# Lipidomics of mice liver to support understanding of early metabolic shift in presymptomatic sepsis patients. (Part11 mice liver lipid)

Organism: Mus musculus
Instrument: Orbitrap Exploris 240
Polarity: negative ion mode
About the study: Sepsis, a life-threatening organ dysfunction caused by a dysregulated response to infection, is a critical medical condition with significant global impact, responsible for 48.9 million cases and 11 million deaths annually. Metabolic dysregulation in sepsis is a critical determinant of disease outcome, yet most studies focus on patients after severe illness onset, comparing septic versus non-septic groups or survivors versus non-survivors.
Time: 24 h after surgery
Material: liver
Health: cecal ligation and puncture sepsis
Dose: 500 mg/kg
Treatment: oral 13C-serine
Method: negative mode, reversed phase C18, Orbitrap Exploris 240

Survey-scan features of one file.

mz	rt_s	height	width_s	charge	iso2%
914.552	604	4.6e5	15	-	-
818.159	604	4.5e5	9	1	40
727.108	604	2.7e5	9	-	-
1018.511	604	2.0e5	20	-	-
907.207	604	1.8e5	11	-	-
901.586	604	1.8e5	16	-	-
951.531	604	1.6e5	19	-	-
884.558	604	1.6e5	12	-	-
909.206	604	1.5e5	10	1	-
595.101	605	1.0e6	10	1	44
888.550	605	4.9e5	18	1	41
967.568	605	4.8e5	18	-	-
1090.507	605	3.1e5	18	-	-
607.328	605	2.8e5	24	-	-
848.584	605	2.7e5	15	-	-
770.567	605	1.7e5	6	1	-
966.505	605	1.6e5	16	-	-
641.107	605	1.4e5	9	1	51
493.242	605	1.1e6	35	1	-
882.553	605	6.8e5	15	-	-
964.572	605	2.3e5	13	1	-
939.160	605	1.6e5	8	1	-
555.384	605	1.6e5	8	1	-
952.522	605	1.3e5	16	-	-
1089.126	605	1.3e5	11	-	-
817.158	606	5.1e5	11	-	-
944.570	606	4.2e5	15	-	-
608.526	606	1.7e5	8	1	26
203.074	606	1.6e5	11	-	-
203.082	606	1.4e5	12	-	-
1029.539	607	5.2e5	19	-	-
923.149	607	3.9e5	8	-	-
915.559	607	3.4e5	16	1	-
728.108	607	1.7e5	10	-	-
952.235	607	1.5e5	10	1	62
951.233	607	1.3e5	15	-	-
821.566	607	6.5e5	16	1	37
203.087	607	3.5e5	12	-	-
946.574	607	1.5e5	14	-	-
201.071	607	1.3e5	12	-	-
1013.561	607	1.3e5	12	1	-
208.977	607	1.3e5	23	-	-
1011.204	608	5.4e5	10	1	109
883.556	608	3.8e5	16	-	-
1037.117	608	2.1e5	8	-	-
1036.568	608	1.6e5	9	-	-
1083.182	608	1.4e5	15	-	-
941.160	608	1.3e5	9	1	-
900.585	609	7.8e5	15	-	-
922.150	609	4.5e5	9	-	-
1080.190	609	3.6e5	12	-	-
924.150	609	2.1e5	8	1	-
963.558	609	1.6e5	11	-	-
847.581	609	5.3e5	16	-	-
830.673	609	3.4e5	11	-	-
899.150	609	2.5e5	11	-	-
1017.524	609	1.3e5	12	-	-
921.151	610	4.8e5	9	-	-
1035.562	610	2.6e5	16	-	-
982.540	610	2.3e5	18	1	-
1038.117	610	2.2e5	6	1	51
1036.117	610	2.2e5	6	-	-
1091.510	610	1.7e5	18	1	-
1072.096	610	1.6e5	8	1	56
801.127	610	1.6e5	10	1	-
1021.516	610	1.5e5	16	1	-
1007.164	611	5.0e5	13	1	74
1079.187	611	3.8e5	12	-	-
1081.187	611	3.7e5	13	1	-
945.574	611	2.6e5	15	-	-
1003.170	611	2.6e5	12	1	-
992.567	611	2.4e5	16	-	-
1002.173	611	2.3e5	10	-	-
1044.508	611	2.1e5	8	-	-
1128.169	611	1.5e5	7	1	76
976.522	611	1.3e5	14	-	-
1019.513	611	1.3e5	19	-	-
966.565	611	9.0e5	18	-	-
1096.524	611	3.2e5	21	-	-
950.524	611	3.1e5	18	-	-
1030.541	611	2.1e5	17	-	-
968.572	611	2.0e5	17	-	-
956.537	611	2.0e5	19	-	-
716.523	612	8.4e5	12	1	20
1001.174	612	2.1e5	13	-	-
1012.559	612	1.7e5	17	-	-
935.111	613	3.2e5	11	-	-
953.122	614	7.1e5	12	1	87
937.111	614	2.8e5	12	-	-
1164.513	614	1.4e5	9	-	-
924.594	615	1.7e5	12	-	-
1139.154	616	4.1e5	9	1	103
219.845	616	3.9e5	7	-	-
215.868	616	2.6e5	3	-	-
239.949	616	2.3e5	3	-	-
1187.135	616	2.1e5	7	1	110
205.840	616	1.9e5	6	-	-
1089.161	616	1.8e5	5	1	74
207.837	616	1.8e5	5	-	-
225.897	616	1.8e5	3	-	-
217.865	616	1.7e5	3	-	-
229.874	616	1.7e5	5	-	-
261.892	616	1.5e5	5	-	-
229.921	616	1.5e5	3	-	-
1063.137	616	2.8e5	8	1	49
1061.139	616	1.9e5	8	-	-
288.936	617	2.3e5	12	-	-
228.960	617	2.2e5	12	-	-
1062.139	617	2.0e5	8	-	-
254.957	617	1.5e5	10	-	-
221.842	618	2.2e5	7	-	-
938.110	618	2.3e5	12	1	-
917.186	619	9.5e5	6	1	64
304.914	619	7.5e5	12	1	-
242.943	619	3.9e5	10	-	-
936.112	619	3.0e5	12	-	-
1023.204	619	2.7e5	21	1	-
440.889	619	2.2e5	8	-	-
926.081	619	1.6e5	4	1	100
248.900	619	1.3e5	10	-	-
310.931	620	1.8e5	9	-	-
378.918	620	1.6e5	9	-	-
903.152	620	4.0e5	7	1	68
977.160	620	3.3e5	7	1	77
372.901	621	2.4e5	9	-	-
943.184	621	2.2e5	7	1	-
970.199	622	1.8e5	8	1	47
1140.229	622	1.7e5	7	-	-
945.182	622	2.7e5	7	1	43
1068.222	622	1.8e5	7	-	-
996.080	622	1.4e5	7	-	-
1118.138	623	1.1e6	21	-	-
1032.470	623	4.8e5	18	1	25
1147.198	623	4.4e5	5	1	-
1128.172	623	3.8e5	9	-	-
1168.118	623	2.2e5	6	-	-
1095.444	623	1.9e5	5	-	-
887.487	623	1.8e5	4	-	-
1162.429	623	1.6e5	7	-	-
1100.458	623	1.5e5	6	-	-
1085.128	624	1.0e6	9	1	-
903.517	624	6.4e5	16	-	-
1174.150	624	2.2e5	18	-	-
463.114	624	1.8e5	6	-	-
982.464	624	1.4e5	3	-	-
672.099	624	1.2e5	7	-	-
727.107	624	8.7e5	10	1	66
965.488	624	7.0e5	17	-	-
824.497	624	6.2e5	18	-	-
789.144	624	5.4e5	6	1	35
889.196	624	2.7e5	11	-	-
892.606	624	2.5e5	11	1	-
970.439	624	1.8e5	4	-	-
1119.137	625	5.8e5	9	1	32
507.121	625	3.3e5	10	1	-
462.116	625	3.1e5	9	-	-
970.501	625	2.9e5	19	-	-
1175.153	625	2.7e5	7	1	-
900.517	625	2.3e5	16	-	-
1111.106	625	2.3e5	23	-	-
1014.199	625	1.8e5	7	-	-
916.469	625	1.3e5	4	-	-
918.487	626	2.5e5	17	-	-
980.458	626	2.4e5	16	-	-
954.458	626	2.2e5	17	-	-
1152.130	626	1.7e5	14	-	-
887.475	626	1.7e5	5	-	-
949.511	626	1.7e5	3	-	-
421.226	626	1.4e5	5	-	-
995.078	626	1.3e5	7	-	-
461.116	626	6.0e5	9	-	-
911.204	626	5.0e5	8	1	-
1022.214	626	4.9e5	20	-	-
881.523	626	3.6e5	14	-	-
825.500	626	3.4e5	16	1	37
891.193	626	2.7e5	10	-	-
970.190	626	2.6e5	5	-	-
730.106	626	2.3e5	8	-	-
892.484	626	1.8e5	20	-	-
866.510	626	1.7e5	14	-	-
830.542	626	1.7e5	10	-	-
953.470	626	1.7e5	15	-	-
1151.127	626	1.4e5	9	-	-
836.532	627	8.5e5	15	-	-
1012.201	627	2.8e5	9	-	-
911.465	627	2.2e5	10	-	-
1029.141	627	2.0e5	9	-	-
1056.245	627	1.7e5	14	-	-
1059.231	627	1.4e5	17	-	-
902.513	628	1.0e6	17	-	-
850.500	628	5.6e5	15	-	-
928.513	628	4.2e5	15	1	-
1026.109	628	4.2e5	10	1	-
1050.251	628	3.1e5	12	-	-
890.197	628	2.7e5	10	-	-
803.196	628	2.3e5	12	-	-
226.025	628	2.1e5	10	-	-
729.177	628	2.1e5	13	-	-
242.056	628	1.8e5	7	-	-
996.503	628	1.6e5	10	-	-
1034.475	628	1.5e5	5	-	-
957.464	628	1.4e5	14	-	-
298.047	628	7.4e5	10	-	-
201.071	628	2.9e5	12	-	-
256.317	628	1.7e5	9	-	-
256.567	628	1.7e5	10	-	-
749.133	628	1.7e5	8	-	-
914.472	629	2.6e5	12	-	-
904.520	629	2.1e5	17	-	-
671.100	629	2.0e5	12	-	-
1043.177	629	1.9e5	11	-	-
227.496	629	1.8e5	6	-	-
837.535	629	1.8e5	14	-	-
919.496	629	1.7e5	17	-	-
256.817	629	1.7e5	10	-	-
203.087	630	7.1e5	13	-	-
1026.394	630	6.2e5	9	1	54
766.630	630	5.8e5	12	1	-
1026.366	630	5.6e5	9	1	-
299.044	630	4.9e5	9	-	-
1025.363	630	4.8e5	6	-	-
1026.446	630	4.5e5	16	1	-
1025.437	630	3.2e5	10	-	-
804.197	630	2.1e5	7	1	-
343.995	630	1.9e5	18	-	-
1153.129	630	1.9e5	16	1	-
742.539	630	1.1e6	16	1	16
203.074	630	3.6e5	11	-	-
851.510	630	3.5e5	17	-	-
952.143	630	2.7e5	5	-	-
1028.106	630	2.4e5	9	-	-
827.499	630	2.3e5	5	-	-
912.469	630	2.3e5	11	-	-
766.655	630	2.1e5	13	-	-
225.032	630	2.0e5	9	-	-
970.440	630	1.4e5	11	-	-
730.177	630	1.3e5	8	-	-
1055.247	631	3.6e5	14	-	-
1028.145	631	3.1e5	5	-	-
1061.231	631	1.6e5	9	-	-
1095.443	631	1.5e5	10	-	-
421.227	631	1.4e5	10	-	-
1010.476	631	1.3e5	10	-	-
731.175	631	1.2e5	6	-	-
1051.249	632	1.1e6	15	1	88
864.506	632	7.4e5	16	1	-
899.504	632	2.4e5	12	-	-
951.142	632	2.3e5	10	-	-
1048.237	632	2.2e5	15	-	-
982.464	632	1.6e5	9	-	-
901.521	632	1.4e5	5	-	-
886.482	632	4.1e5	17	1	-
1175.153	632	2.1e5	9	1	-
1040.229	632	1.9e5	6	-	-
643.105	632	1.9e5	6	-	-
880.520	633	4.8e5	15	-	-
948.507	633	2.4e5	17	1	-
1137.246	633	2.3e5	18	-	-
829.534	633	2.2e5	14	-	-
1027.146	633	4.8e5	3	-	-
966.491	633	2.6e5	18	-	-
1162.430	633	1.5e5	8	-	-
1109.182	633	1.3e5	8	-	-
1028.171	634	4.3e5	8	1	-
1139.235	634	3.1e5	17	1	-
598.100	634	2.3e5	9	-	-
981.466	634	1.6e5	10	-	-
1082.180	634	1.5e5	12	-	-
1060.232	634	1.4e5	8	-	-
1039.230	634	1.4e5	5	-	-
1155.132	634	1.3e5	7	-	-
1121.135	635	1.8e5	7	-	-
801.126	635	1.3e5	5	-	-
1164.122	635	3.3e5	10	1	-
1094.442	635	2.7e5	20	-	-
1068.220	635	2.6e5	8	-	-
852.514	635	1.8e5	8	-	-
1100.459	635	1.6e5	10	-	-
891.178	635	1.5e5	8	-	-
1145.198	636	5.9e5	8	1	90
597.100	636	4.4e5	9	-	-
1166.121	636	4.2e5	10	1	50
1069.218	636	3.6e5	9	1	48
641.106	636	3.4e5	10	-	-
1138.245	636	2.4e5	14	-	-
922.513	636	2.3e5	9	-	-
1067.219	636	2.2e5	10	-	-
879.122	636	1.9e5	5	-	-
898.578	636	1.4e5	13	-	-
1027.457	636	1.4e5	4	-	-
956.121	636	1.4e5	7	-	-
878.133	637	2.0e5	12	-	-
1079.187	637	1.8e5	13	-	-
860.541	637	3.3e5	9	1	-
1141.224	637	1.7e5	12	-	-
1104.111	638	1.2e6	24	1	-
943.185	638	1.5e5	8	1	88
1011.201	639	5.0e5	10	1	77
879.130	639	1.6e5	7	1	26
1163.204	639	1.3e5	10	-	-
965.195	639	9.4e5	13	1	83
876.145	639	3.6e5	13	-	-
804.105	639	2.5e5	12	-	-
805.104	639	2.5e5	10	1	-
1080.188	639	2.0e5	10	-	-
970.192	639	1.7e5	12	1	-
1142.083	639	1.5e5	13	1	-
893.155	640	9.7e5	11	1	79
875.145	640	3.7e5	13	-	-
803.105	640	2.9e5	13	-	-
877.139	641	3.2e5	11	-	-
1003.168	641	1.5e5	11	1	63
584.526	642	2.0e5	11	-	-
1129.176	643	2.3e5	27	1	31
249.978	643	2.4e5	4	-	-
225.897	643	1.3e5	5	-	-
570.847	645	1.6e5	17	-	-
765.584	649	1.2e5	13	-	-
778.338	650	4.9e5	14	1	-
777.344	650	2.3e5	13	-	-
977.151	650	1.3e5	11	1	108
706.515	651	2.7e5	10	-	-
764.581	652	2.7e5	13	-	-
821.480	652	1.6e5	11	1	-
704.515	652	1.6e5	11	-	-
777.473	653	1.0e6	11	1	16
705.512	653	6.6e5	11	-	-
786.369	653	2.9e5	13	-	-
801.126	653	2.3e5	9	-	-
802.126	653	2.1e5	9	1	38
946.501	653	2.1e5	13	-	-
930.456	653	1.4e5	13	-	-
876.520	653	1.4e5	10	1	-
1076.459	653	1.4e5	13	1	-
1138.430	653	1.4e5	15	1	-
827.455	653	1.3e5	9	1	-
743.139	653	8.3e5	9	1	60
880.606	653	5.0e5	12	1	-
776.340	653	4.9e5	13	-	-
941.487	653	4.0e5	13	1	-
891.176	653	3.5e5	9	1	-
840.506	653	3.2e5	12	1	-
1070.441	653	2.0e5	14	1	26
749.479	653	1.7e5	11	1	-
271.007	653	1.4e5	36	-	-
857.529	653	1.4e5	10	-	-
878.513	654	6.5e5	13	1	-
868.485	654	1.5e5	13	-	-
953.122	655	6.8e5	11	-	-
773.499	655	3.8e5	10	1	-
818.591	655	3.7e5	13	1	15
1008.470	655	3.2e5	13	1	20
812.532	655	3.0e5	13	1	-
1002.454	655	2.4e5	13	-	-
862.483	655	2.2e5	12	-	-
827.511	655	2.0e5	14	-	-
780.337	655	1.9e5	14	1	-
491.359	655	1.4e5	13	-	-
924.507	655	1.4e5	12	1	40
955.121	655	6.0e5	11	1	33
1131.133	655	4.5e5	9	1	96
800.497	655	4.2e5	12	1	33
826.500	655	2.3e5	12	-	-
1030.158	655	2.1e5	25	-	-
788.367	655	2.1e5	13	-	-
787.373	655	1.8e5	13	-	-
1085.130	655	1.4e5	14	-	-
894.488	655	1.4e5	13	-	-
925.596	655	1.3e5	13	1	-
940.484	656	7.2e5	13	-	-
1486.086	656	2.0e5	9	1	47
212.911	656	1.2e5	7	-	-
857.610	657	1.1e6	12	1	8
811.529	657	1.0e6	12	-	-
493.242	657	8.6e5	21	1	7
954.122	657	6.0e5	11	-	-
1071.167	657	8.2e5	10	1	96
1028.160	657	7.5e5	25	1	-
346.018	657	3.8e5	21	1	-
252.997	657	2.0e5	35	-	-
228.960	657	1.9e5	41	-	-
607.328	657	1.6e5	27	-	-
1086.131	657	1.5e5	13	1	-
986.564	657	1.3e5	12	-	-
750.544	658	4.4e5	12	1	16
924.594	658	2.4e5	14	-	-
904.512	658	2.1e5	13	-	-
306.937	658	1.5e5	31	-	-
221.025	659	7.4e5	27	-	-
1088.158	659	2.0e5	24	-	-
502.138	659	1.5e5	20	1	59
229.874	659	1.2e5	23	-	-
768.554	660	8.5e5	14	1	14
774.544	660	6.3e5	11	-	-
1139.155	660	2.9e5	17	1	95
221.842	660	2.8e5	109	-	-
1063.137	660	2.1e5	21	1	56
1089.160	660	1.8e5	25	1	64
1061.138	660	1.7e5	21	1	-
254.957	660	1.3e5	45	-	-
